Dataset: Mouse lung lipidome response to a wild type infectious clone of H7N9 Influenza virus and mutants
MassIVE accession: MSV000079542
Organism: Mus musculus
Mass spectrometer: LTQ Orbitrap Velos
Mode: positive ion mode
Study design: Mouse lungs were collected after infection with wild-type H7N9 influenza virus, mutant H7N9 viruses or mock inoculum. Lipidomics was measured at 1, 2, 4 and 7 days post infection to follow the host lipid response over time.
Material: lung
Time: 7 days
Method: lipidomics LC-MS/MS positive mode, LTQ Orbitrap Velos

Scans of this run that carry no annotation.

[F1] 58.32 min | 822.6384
(183.9553, 798)
(681.6177, 999)
(740.6211, 48)
(763.5383, 111)

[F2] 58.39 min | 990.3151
(517.4326, 219)
(772.8964, 413)
(809.5299, 253)
(908.6643, 255)
(914.6443, 269)
(926.9657, 472)
(928.8419, 252)
(931.1957, 332)
(932.5063, 343)
(944.5010, 519)
(946.3806, 272)
(957.0909, 223)
(971.8630, 999)
(972.9818, 597)

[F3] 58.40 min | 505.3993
(221.1372, 120)
(281.1400, 424)
(282.1219, 171)
(283.0811, 530)
(415.1136, 113)
(417.0235, 229)
(445.4757, 119)
(447.3171, 173)
(459.4064, 143)
(460.3164, 447)
(469.4708, 99)
(487.4267, 999)
(488.4865, 186)
(489.2435, 224)

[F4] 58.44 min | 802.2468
(183.9750, 624)
(184.9774, 76)
(385.2585, 64)
(418.3197, 210)
(660.5840, 160)
(661.5695, 156)
(677.5765, 125)
(678.5753, 179)
(679.6426, 100)
(757.6901, 104)
(758.5872, 999)
(759.5525, 784)
(783.7054, 92)
(784.6405, 126)

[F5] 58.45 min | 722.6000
(124.9999, 62)
(184.0732, 999)
(185.0770, 251)
(186.0776, 110)

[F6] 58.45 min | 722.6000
(184.0112, 999)
(185.0069, 305)
(186.0003, 150)
(598.6263, 940)

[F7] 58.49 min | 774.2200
(183.9923, 147)
(207.0080, 85)
(237.0424, 999)
(311.0483, 150)
(355.0204, 169)
(371.0647, 216)
(385.0747, 63)
(429.0468, 66)
(459.1129, 65)
(632.6038, 45)
(633.5896, 51)
(731.5181, 172)

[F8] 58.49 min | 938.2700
(281.0338, 350)
(305.8126, 270)
(340.9715, 442)
(355.1731, 295)
(356.1527, 348)
(371.0968, 999)
(373.2278, 315)
(429.0875, 398)
(430.0268, 403)
(431.0776, 770)
(446.2361, 375)
(447.1248, 338)
(878.5145, 452)
(921.1068, 272)

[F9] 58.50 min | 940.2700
(270.0131, 614)
(283.0637, 554)
(297.2560, 407)
(355.0700, 858)
(357.0618, 428)
(357.8486, 964)
(371.1661, 873)
(373.2096, 816)
(407.4368, 645)
(429.1457, 999)
(447.2512, 512)
(496.1834, 706)
(684.5981, 442)
(923.7473, 721)

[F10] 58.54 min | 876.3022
(281.0430, 265)
(355.0132, 569)
(371.0797, 960)
(445.1241, 839)
(519.1151, 460)
(577.4407, 324)
(578.3441, 231)
(756.6523, 267)
(815.5663, 426)
(816.6064, 999)
(817.6083, 642)
(818.6188, 239)
(857.7457, 541)
(858.7649, 433)

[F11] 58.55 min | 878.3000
(355.0893, 514)
(371.1142, 558)
(373.1410, 526)
(429.1931, 335)
(446.1353, 349)
(447.1403, 490)
(579.4357, 363)
(796.6292, 999)
(815.2980, 412)
(817.4634, 719)
(818.6097, 918)
(819.6748, 364)
(859.8912, 448)
(860.8523, 731)

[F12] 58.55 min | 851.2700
(184.0732, 999)
(185.0767, 94)
(355.0703, 66)
(356.0705, 48)
(357.0686, 70)
(668.5864, 74)
(792.5918, 50)

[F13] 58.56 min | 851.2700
(184.0248, 759)
(355.0991, 605)
(356.0112, 652)
(357.0436, 755)
(371.0439, 817)
(372.0349, 999)
(373.1189, 766)
(374.1490, 470)
(431.1321, 503)
(446.1469, 672)
(447.1352, 730)
(448.1786, 596)
(791.5691, 850)
(792.6188, 809)

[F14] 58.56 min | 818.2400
(120.9662, 223)
(146.9819, 161)
(164.0083, 402)
(184.0732, 999)
(185.0769, 64)
(613.5557, 48)
(635.5370, 132)
(655.5652, 250)
(677.5480, 599)
(759.5296, 164)
(775.5256, 67)

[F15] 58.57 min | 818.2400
(184.0176, 139)
(633.6227, 68)
(676.6333, 40)
(677.6112, 804)
(695.6104, 84)
(758.6155, 253)
(759.5869, 995)
(774.7101, 57)
(775.6127, 999)
(800.7192, 47)

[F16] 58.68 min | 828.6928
(184.0733, 999)
(185.0771, 72)
(309.2790, 495)
(645.4828, 54)
(648.6289, 100)

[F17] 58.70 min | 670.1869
(149.0450, 337)
(221.0844, 326)
(225.0430, 277)
(239.0950, 171)
(283.2635, 155)
(284.2669, 140)
(285.0099, 248)
(299.0620, 151)
(311.2947, 142)
(312.2979, 154)
(341.0182, 679)
(355.0701, 517)
(359.0288, 999)
(429.0889, 229)

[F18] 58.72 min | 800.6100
(184.0027, 837)
(414.2240, 47)
(658.5975, 51)
(659.6022, 339)
(677.5642, 96)
(741.5417, 59)
(756.6914, 121)
(757.5378, 999)
(782.7169, 56)

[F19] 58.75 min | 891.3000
(184.0552, 139)
(638.1749, 131)
(706.5708, 218)
(786.0994, 158)
(808.5306, 119)
(809.7351, 429)
(830.6669, 149)
(831.6199, 252)
(832.5988, 145)
(833.6855, 999)
(846.6235, 119)
(872.7360, 118)
(873.6438, 549)
(874.3650, 282)

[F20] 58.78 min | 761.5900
(183.9985, 999)
(184.9554, 199)
(186.0092, 48)
(743.6418, 101)

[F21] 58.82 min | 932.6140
(287.0328, 95)
(506.4747, 98)
(627.5953, 733)
(755.8770, 197)
(762.4767, 97)
(770.6987, 287)
(790.5845, 110)
(832.8307, 108)
(869.7334, 406)
(872.0674, 95)
(872.7560, 178)
(873.6069, 136)
(914.6508, 999)
(915.6133, 210)

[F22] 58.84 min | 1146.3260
(281.0460, 87)
(341.0127, 97)
(355.0717, 266)
(356.0785, 140)
(371.1674, 51)
(429.1889, 235)
(430.0337, 180)
(445.0450, 43)
(503.0703, 116)
(504.0703, 105)
(874.1299, 45)
(1110.9574, 143)
(1112.2811, 999)

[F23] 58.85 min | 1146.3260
(281.0855, 95)
(340.9489, 96)
(355.0301, 265)
(371.0914, 78)
(429.1450, 366)
(445.2010, 66)
(503.0583, 165)
(1095.1743, 67)
(1111.1179, 999)

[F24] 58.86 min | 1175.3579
(280.9806, 235)
(341.0688, 195)
(342.0187, 209)
(355.0959, 864)
(356.1100, 553)
(371.0369, 290)
(429.0671, 999)
(430.0533, 781)
(445.1737, 279)
(446.1188, 179)
(503.2621, 200)
(504.1420, 185)
(577.1302, 114)
(1112.3396, 458)

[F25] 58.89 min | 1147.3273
(281.1027, 70)
(341.0710, 75)
(341.9850, 77)
(355.1210, 111)
(355.9791, 139)
(357.1100, 140)
(429.1551, 150)
(430.1151, 178)
(431.1846, 197)
(432.1891, 73)
(504.3156, 60)
(505.1210, 66)
(1113.6735, 403)
(1114.3837, 999)

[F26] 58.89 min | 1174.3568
(266.9700, 160)
(281.0880, 310)
(325.0541, 44)
(341.0342, 322)
(355.0837, 828)
(371.1281, 223)
(415.1019, 47)
(429.0850, 999)
(430.0410, 48)
(445.0990, 249)
(503.1064, 427)
(577.2527, 90)
(1095.2964, 71)
(1111.2010, 553)

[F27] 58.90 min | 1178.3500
(355.1761, 816)
(357.1450, 900)
(358.0034, 316)
(371.0643, 272)
(372.1379, 270)
(429.1613, 464)
(430.2165, 541)
(431.0316, 970)
(432.1457, 645)
(445.2292, 393)
(446.2767, 416)
(504.1688, 337)
(505.2004, 337)
(1115.3065, 999)

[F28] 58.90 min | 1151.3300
(281.0904, 49)
(355.0534, 129)
(356.0931, 93)
(357.0488, 139)
(358.1133, 89)
(429.1218, 97)
(430.1228, 122)
(431.1034, 193)
(432.0504, 114)
(505.1951, 86)
(506.1632, 56)
(1100.1674, 59)
(1115.5215, 272)
(1116.2948, 999)

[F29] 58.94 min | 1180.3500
(283.1703, 301)
(284.7661, 252)
(355.0455, 359)
(356.1057, 334)
(357.0979, 660)
(358.0845, 292)
(429.1580, 206)
(430.1780, 426)
(431.1769, 999)
(432.1791, 272)
(433.1565, 372)
(507.1757, 276)
(1116.5864, 369)
(1117.3751, 822)

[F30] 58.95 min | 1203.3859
(307.0570, 492)
(549.1819, 513)
(593.5639, 379)
(625.8121, 411)
(740.5421, 381)
(758.9758, 471)
(760.2137, 328)
(812.7908, 568)
(823.8523, 925)
(899.8966, 757)
(1065.7954, 365)
(1132.8568, 462)
(1186.3419, 999)
(1186.9564, 519)

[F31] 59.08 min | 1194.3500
(281.1235, 551)
(497.3070, 571)
(503.2241, 572)
(759.1755, 351)
(784.5183, 652)
(810.6893, 540)
(930.9547, 391)
(938.5342, 448)
(966.7561, 347)
(1098.9100, 403)
(1134.3000, 999)
(1176.8896, 788)
(1178.0980, 381)
(1179.3213, 719)

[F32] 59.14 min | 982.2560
(266.9477, 202)
(281.0925, 557)
(297.1271, 161)
(325.0503, 138)
(340.9537, 633)
(355.1056, 999)
(371.0455, 806)
(429.1680, 622)
(445.1374, 985)
(445.8201, 118)
(503.1191, 126)
(504.1778, 81)
(519.1981, 291)
(703.5978, 119)

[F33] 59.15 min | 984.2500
(268.9393, 369)
(281.1229, 760)
(282.0617, 335)
(340.9275, 999)
(355.1229, 716)
(357.0745, 716)
(371.1118, 926)
(372.1007, 669)
(373.1418, 645)
(431.1695, 510)
(445.1268, 616)
(446.2553, 863)
(447.1778, 858)
(966.8810, 375)

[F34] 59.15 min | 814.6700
(184.0732, 999)
(185.0769, 211)
(186.0776, 103)

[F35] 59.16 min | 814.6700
(184.0336, 999)
(185.0139, 229)
(186.0218, 97)
(309.2549, 45)
(629.6262, 71)
(673.6230, 81)
(754.5675, 73)
(755.6011, 70)
(756.7162, 59)
(771.5490, 126)
(795.6625, 41)
(796.7201, 101)

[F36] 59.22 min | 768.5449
(627.5953, 999)
(708.7233, 42)
(709.5734, 605)
(725.5292, 193)

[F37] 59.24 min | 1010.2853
(280.9515, 292)
(341.0009, 708)
(355.1605, 577)
(371.1509, 727)
(429.2445, 549)
(445.1423, 809)
(448.3301, 208)
(519.2014, 305)
(713.2679, 438)
(728.7124, 487)
(803.3206, 464)
(838.6772, 210)
(992.0573, 672)
(992.8052, 999)

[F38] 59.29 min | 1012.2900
(355.0419, 157)
(371.0789, 76)
(403.1413, 59)
(519.2355, 62)
(520.0648, 64)
(772.8763, 59)
(899.5941, 62)
(923.8646, 68)
(953.6455, 66)
(955.5354, 313)
(956.5172, 999)
(968.0356, 57)
(993.8856, 122)
(994.7803, 60)

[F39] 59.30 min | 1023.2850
(355.0096, 452)
(478.4380, 430)
(698.7034, 366)
(841.6936, 401)
(858.1675, 486)
(860.6909, 966)
(861.7058, 926)
(934.8738, 708)
(950.1992, 352)
(963.2849, 852)
(964.2207, 371)
(1005.1129, 999)
(1005.9659, 589)
(1006.9935, 432)

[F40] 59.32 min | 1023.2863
(405.4090, 310)
(433.3574, 337)
(559.2030, 224)
(785.6854, 403)
(797.8114, 312)
(807.7317, 268)
(823.8850, 237)
(884.6407, 318)
(890.8676, 301)
(937.6671, 573)
(965.6298, 362)
(966.5679, 346)
(1007.0314, 999)
(1007.8965, 997)

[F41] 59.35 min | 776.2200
(120.9661, 79)
(146.9817, 59)
(164.0082, 164)
(184.0732, 999)
(185.0770, 114)
(237.0791, 353)
(238.0799, 86)
(239.0758, 89)
(634.5244, 63)
(635.5364, 90)
(651.5886, 370)
(652.5945, 85)
(732.5015, 124)
(733.5132, 194)

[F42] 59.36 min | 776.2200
(184.0363, 255)
(237.0648, 297)
(238.0442, 102)
(239.0382, 128)
(385.2899, 367)
(390.2741, 60)
(392.3062, 999)
(634.6128, 71)
(635.6151, 105)
(651.6605, 670)
(652.6296, 247)
(732.5609, 311)
(733.5668, 559)
(758.6064, 192)

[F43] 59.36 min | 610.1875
(149.0449, 262)
(221.0843, 566)
(225.0429, 302)
(239.0949, 272)
(266.9991, 61)
(281.0513, 213)
(283.2635, 123)
(285.0098, 374)
(299.0620, 274)
(344.9765, 58)
(355.0700, 999)
(400.9848, 131)
(415.0369, 89)
(418.9958, 68)

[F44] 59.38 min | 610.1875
(206.9838, 48)
(221.0298, 263)
(281.0478, 67)
(295.0373, 139)
(355.0541, 999)
(371.0465, 56)
(577.2982, 59)

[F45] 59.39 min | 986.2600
(341.0399, 246)
(355.0852, 372)
(357.0052, 484)
(447.1325, 422)
(521.1587, 251)
(595.1110, 244)
(756.6147, 236)
(782.5022, 318)
(810.7059, 261)
(824.6152, 314)
(926.5035, 879)
(927.7938, 417)
(968.0520, 999)
(968.8568, 266)

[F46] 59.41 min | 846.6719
(184.0056, 270)
(562.3743, 118)
(564.0804, 148)
(641.5942, 94)
(661.6331, 999)
(705.6368, 906)
(723.5885, 155)
(786.6989, 274)
(787.6124, 768)
(788.6548, 139)
(801.7322, 173)
(803.6678, 315)
(828.5963, 332)
(829.6971, 189)

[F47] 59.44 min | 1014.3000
(281.0388, 297)
(282.0701, 148)
(355.0498, 260)
(355.9899, 193)
(373.1781, 130)
(429.1359, 569)
(430.2477, 179)
(431.2412, 138)
(504.0560, 413)
(505.0988, 316)
(964.5981, 259)
(965.3463, 999)
(978.6997, 115)
(979.3960, 686)

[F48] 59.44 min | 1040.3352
(267.0259, 111)
(281.0427, 358)
(324.9858, 64)
(341.0898, 222)
(355.1189, 450)
(371.0575, 190)
(415.0693, 48)
(429.0764, 999)
(445.1344, 110)
(503.0726, 948)
(963.2030, 435)
(977.2837, 175)

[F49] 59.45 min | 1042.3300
(281.0759, 525)
(283.0990, 316)
(355.1208, 782)
(356.1031, 390)
(357.1143, 329)
(429.1385, 999)
(430.1568, 780)
(431.2146, 813)
(503.0444, 610)
(504.2104, 452)
(505.2531, 875)
(964.6532, 329)
(965.4056, 519)
(979.3894, 516)

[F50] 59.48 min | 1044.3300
(281.0654, 700)
(283.0302, 587)
(357.2482, 319)
(371.1377, 331)
(430.1401, 999)
(431.1091, 401)
(432.1318, 417)
(446.0176, 354)
(504.3543, 347)
(505.1387, 706)
(506.0906, 474)
(967.2230, 835)
(981.1855, 772)
(1026.0350, 318)

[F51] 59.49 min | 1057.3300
(237.1652, 288)
(355.1342, 364)
(433.2980, 539)
(576.2119, 677)
(639.1062, 338)
(784.6710, 757)
(829.6951, 553)
(838.6556, 768)
(887.1090, 586)
(984.8348, 385)
(997.8412, 539)
(1000.8553, 311)
(1012.8596, 911)
(1039.7246, 999)

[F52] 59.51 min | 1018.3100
(1017.3890, 337)
(1018.3143, 999)

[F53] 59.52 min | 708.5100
(184.0732, 172)
(439.2019, 67)
(495.2658, 788)
(551.3278, 999)
(607.3907, 531)
(663.4523, 92)

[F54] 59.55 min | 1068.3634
(445.5018, 434)
(563.1376, 540)
(635.4114, 501)
(738.7180, 531)
(787.6035, 477)
(811.5859, 638)
(860.1613, 506)
(875.6923, 585)
(893.6947, 918)
(937.5358, 517)
(1006.3224, 715)
(1010.1547, 519)
(1051.0763, 999)
(1052.5059, 558)

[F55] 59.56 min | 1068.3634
(429.1532, 600)
(562.9279, 440)
(640.7017, 404)
(677.2252, 410)
(727.5491, 441)
(755.2289, 490)
(810.6556, 999)
(816.7317, 439)
(822.9963, 505)
(1005.4335, 543)
(1012.7882, 452)
(1033.0315, 808)
(1036.4030, 769)
(1051.0996, 535)

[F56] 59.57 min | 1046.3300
(283.1544, 680)
(357.0844, 264)
(358.1860, 266)
(358.9742, 266)
(430.4876, 561)
(431.1815, 702)
(432.0952, 522)
(433.1587, 283)
(503.1362, 269)
(505.1317, 361)
(506.0778, 368)
(507.0876, 345)
(969.3223, 999)
(983.4601, 418)

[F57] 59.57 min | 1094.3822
(562.5061, 259)
(659.6100, 358)
(716.3422, 217)
(785.7286, 291)
(804.6295, 255)
(811.4667, 266)
(941.7523, 213)
(953.6056, 301)
(975.8547, 215)
(1000.2070, 221)
(1013.3917, 222)
(1050.7965, 237)
(1065.3186, 295)
(1077.7970, 999)

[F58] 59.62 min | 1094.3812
(429.2202, 999)
(475.3490, 598)
(503.3722, 551)
(771.3938, 959)
(853.2208, 528)
(963.8127, 592)
(971.0321, 536)
(1013.0049, 511)
(1020.4335, 571)
(1035.0599, 897)
(1036.7900, 587)
(1048.6403, 587)
(1065.5605, 698)
(1076.9995, 933)

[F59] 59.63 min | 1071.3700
(237.1388, 452)
(355.9555, 269)
(400.1225, 444)
(504.2275, 273)
(810.6072, 395)
(815.6274, 462)
(886.6354, 579)
(912.0391, 856)
(980.0656, 582)
(989.9727, 385)
(1011.8502, 437)
(1035.6820, 385)
(1053.0625, 999)
(1053.7682, 271)

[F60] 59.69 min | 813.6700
(183.9818, 999)
(185.0066, 178)
(186.0038, 45)
(628.6036, 90)
(629.6187, 49)
(752.5038, 46)
(753.5742, 352)
(754.5632, 201)
(794.6946, 48)
(795.7319, 151)

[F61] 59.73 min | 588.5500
(262.2192, 618)
(280.1325, 47)
(313.2314, 223)
(314.2851, 374)
(315.2800, 261)
(326.2655, 83)
(525.4290, 42)
(543.4515, 55)
(552.7505, 65)
(553.6008, 628)
(558.6275, 140)
(570.5482, 999)
(571.4825, 723)

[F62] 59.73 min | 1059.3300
(415.0363, 235)
(507.0058, 252)
(533.5667, 259)
(638.6949, 256)
(653.3916, 263)
(719.7882, 217)
(785.7076, 504)
(824.4858, 326)
(858.2106, 620)
(893.3074, 368)
(954.0713, 218)
(1026.7402, 276)
(1027.4258, 217)
(1041.1016, 999)

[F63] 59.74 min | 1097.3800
(601.7119, 313)
(630.7592, 409)
(751.5437, 224)
(772.5063, 211)
(776.7678, 215)
(787.0375, 263)
(788.1938, 999)
(938.8033, 232)
(1037.9019, 275)
(1041.0652, 214)
(1043.9633, 233)
(1052.7377, 235)
(1080.1385, 717)
(1089.3718, 317)

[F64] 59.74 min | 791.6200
(184.0733, 999)
(185.0770, 302)
(186.0777, 218)

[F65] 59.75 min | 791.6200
(184.0037, 999)
(184.9568, 338)
(185.9822, 257)
(650.5456, 158)
(732.5061, 60)
(747.4274, 56)
(748.5223, 188)

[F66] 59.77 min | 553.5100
(123.0766, 46)
(124.0815, 22)
(125.1510, 23)
(137.0919, 43)
(138.0775, 22)
(151.1269, 25)
(221.2465, 41)
(222.2084, 33)
(239.2062, 399)
(240.2261, 356)
(241.2000, 58)
(553.5160, 999)

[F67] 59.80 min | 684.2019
(149.0451, 320)
(221.0846, 381)
(225.0432, 301)
(239.0952, 173)
(281.0515, 132)
(285.0101, 225)
(299.0622, 156)
(341.0185, 671)
(355.0705, 612)
(359.0291, 999)
(400.9854, 120)
(418.9959, 73)
(429.0895, 354)
(475.0042, 65)

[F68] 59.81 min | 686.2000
(149.0449, 464)
(221.0843, 599)
(225.0430, 423)
(341.0181, 556)
(342.0187, 345)
(343.0159, 677)
(355.0700, 700)
(356.0711, 410)
(357.0678, 821)
(359.0287, 844)
(360.0292, 511)
(361.0263, 999)
(429.0890, 388)
(431.0871, 868)

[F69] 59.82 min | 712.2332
(266.2785, 796)
(281.1096, 102)
(294.3284, 219)
(355.0703, 145)
(429.2065, 741)
(439.4995, 209)
(503.1605, 153)
(593.0974, 999)
(652.4835, 99)
(666.6372, 111)
(667.5535, 188)
(693.9164, 162)
(694.6967, 131)
(695.3717, 338)

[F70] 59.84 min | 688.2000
(149.0450, 408)
(221.0845, 305)
(223.0805, 302)
(225.0432, 287)
(343.0155, 663)
(344.0165, 259)
(345.0137, 265)
(357.0680, 563)
(359.0343, 300)
(360.0300, 323)
(361.0262, 999)
(362.0266, 391)
(363.0241, 414)
(431.0874, 293)

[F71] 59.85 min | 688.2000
(341.0888, 53)
(343.0500, 141)
(344.0099, 56)
(345.0461, 57)
(355.1008, 72)
(357.1055, 211)
(358.1340, 91)
(359.1335, 99)
(429.1076, 184)
(430.1339, 249)
(431.1031, 999)
(432.0696, 560)
(433.1156, 904)
(671.5740, 93)

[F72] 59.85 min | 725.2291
(120.9664, 125)
(146.9818, 999)
(164.0089, 103)
(361.2755, 63)
(362.2747, 51)
(369.0752, 57)
(426.2060, 48)
(471.1539, 50)
(542.4868, 167)
(579.5350, 298)
(600.5692, 68)
(601.5176, 221)
(605.5559, 66)
(661.3530, 51)

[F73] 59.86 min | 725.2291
(361.3953, 84)
(362.2865, 83)
(364.3328, 321)
(365.3419, 238)
(579.6150, 93)
(600.6362, 151)
(601.5820, 999)
(624.5322, 56)
(627.6299, 110)
(666.6089, 138)
(680.5187, 102)
(681.5128, 245)
(682.5168, 201)
(707.5688, 152)

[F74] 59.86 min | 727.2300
(364.3464, 426)
(365.2546, 177)
(414.2928, 107)
(586.7043, 175)
(601.6028, 110)
(602.6167, 384)
(603.6084, 234)
(629.6415, 406)
(667.5464, 286)
(668.5574, 130)
(682.4886, 119)
(683.5482, 999)
(684.5847, 673)
(709.6213, 127)

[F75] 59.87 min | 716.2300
(184.0498, 358)
(312.0515, 114)
(339.3658, 334)
(364.3184, 220)
(378.2973, 999)
(431.2281, 82)
(575.6503, 563)
(576.6893, 113)
(609.3317, 92)
(653.5967, 148)
(656.4974, 87)
(697.8163, 141)
(698.5745, 362)
(699.6675, 122)

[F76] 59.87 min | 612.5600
(149.0449, 333)
(221.0842, 426)
(223.0808, 188)
(239.0943, 207)
(283.0485, 177)
(285.0096, 471)
(286.0093, 202)
(287.0065, 358)
(299.0616, 239)
(301.0588, 218)
(355.0697, 633)
(356.0710, 347)
(357.0678, 999)
(402.9830, 213)

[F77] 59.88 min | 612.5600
(313.2559, 566)
(339.2903, 521)
(355.0700, 276)
(356.1035, 210)
(357.0828, 489)
(577.5364, 621)
(595.4790, 999)

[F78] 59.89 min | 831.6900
(183.9548, 999)
(385.2321, 73)
(386.2699, 76)
(446.3093, 329)
(447.3281, 315)
(772.6124, 62)
(773.5751, 53)
(813.5846, 194)

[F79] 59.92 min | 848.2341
(206.9983, 96)
(237.0469, 999)
(281.0417, 50)
(311.0767, 136)
(355.1345, 112)
(371.0984, 104)
(385.0967, 42)
(429.1080, 55)
(445.1356, 83)
(459.1469, 51)
(503.1794, 59)
(519.1237, 53)
(707.6548, 102)

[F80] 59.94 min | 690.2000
(149.0448, 358)
(223.0807, 413)
(227.0397, 329)
(343.0157, 519)
(344.0161, 447)
(345.0134, 575)
(357.0677, 491)
(358.0683, 411)
(359.0647, 560)
(361.0269, 850)
(362.0268, 664)
(363.0244, 999)
(364.0250, 330)
(433.0847, 375)

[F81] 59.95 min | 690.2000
(342.9792, 85)
(343.9853, 82)
(344.9790, 116)
(357.0563, 103)
(358.0183, 96)
(359.0220, 147)
(360.0305, 59)
(430.2081, 59)
(431.0704, 398)
(432.0794, 463)
(433.0576, 999)
(434.0591, 418)
(435.0466, 431)
(690.1927, 213)

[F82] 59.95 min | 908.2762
(104.1071, 539)
(149.0448, 223)
(184.0733, 195)
(225.0424, 208)
(237.0798, 194)
(281.0518, 220)
(285.0092, 469)
(299.0627, 330)
(303.9864, 366)
(305.9805, 999)
(306.9816, 154)
(341.0167, 227)
(355.0710, 349)
(359.0298, 296)

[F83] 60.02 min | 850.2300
(184.0735, 129)
(223.0640, 76)
(237.0792, 999)
(238.0800, 258)
(239.0760, 248)

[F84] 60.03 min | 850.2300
(207.0023, 87)
(237.0076, 999)
(238.0550, 286)
(239.0101, 323)
(311.1668, 132)
(355.0486, 86)
(357.0664, 65)
(371.1566, 104)
(445.2001, 60)
(446.1925, 62)
(447.1722, 63)
(521.2008, 64)
(790.6326, 257)
(791.7103, 138)

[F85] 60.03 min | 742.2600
(105.9945, 65)
(113.0844, 65)
(146.9817, 999)
(184.0732, 904)
(352.9701, 77)
(363.2005, 67)
(491.0975, 67)
(491.4824, 62)
(535.8848, 68)
(537.5228, 558)
(559.5051, 150)
(601.5159, 109)
(683.4973, 820)
(686.2009, 105)

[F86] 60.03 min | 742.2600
(390.3201, 44)
(601.5986, 110)
(682.5178, 258)
(683.4977, 999)
(684.4141, 43)
(724.7253, 41)

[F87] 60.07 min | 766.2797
(184.0732, 999)
(185.0768, 252)
(186.0776, 187)
(252.2682, 62)
(264.2686, 579)
(282.2790, 54)

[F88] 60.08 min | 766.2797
(183.9775, 610)
(185.0053, 198)
(186.0244, 137)
(264.2517, 592)
(361.3458, 54)
(378.2133, 115)
(389.2862, 56)
(406.2719, 168)
(586.6179, 999)
(588.6335, 150)
(604.6373, 322)
(625.5736, 281)
(707.6147, 151)
(723.6147, 51)

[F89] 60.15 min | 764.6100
(184.0142, 999)
(185.0289, 279)
(186.0220, 105)

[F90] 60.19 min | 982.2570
(223.0867, 87)
(248.9999, 84)
(266.9957, 241)
(281.0504, 388)
(297.1230, 181)
(325.0292, 105)
(341.0461, 377)
(355.1120, 842)
(371.0943, 999)
(429.1144, 419)
(433.3432, 90)
(445.1095, 855)
(503.1426, 180)
(519.1354, 268)

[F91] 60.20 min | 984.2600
(266.9994, 430)
(281.0509, 912)
(340.9875, 698)
(355.0793, 999)
(356.0425, 476)
(357.0655, 327)
(371.0760, 620)
(372.1384, 632)
(373.1741, 359)
(429.1092, 566)
(431.0805, 391)
(445.1217, 679)
(446.0175, 397)
(447.1891, 483)
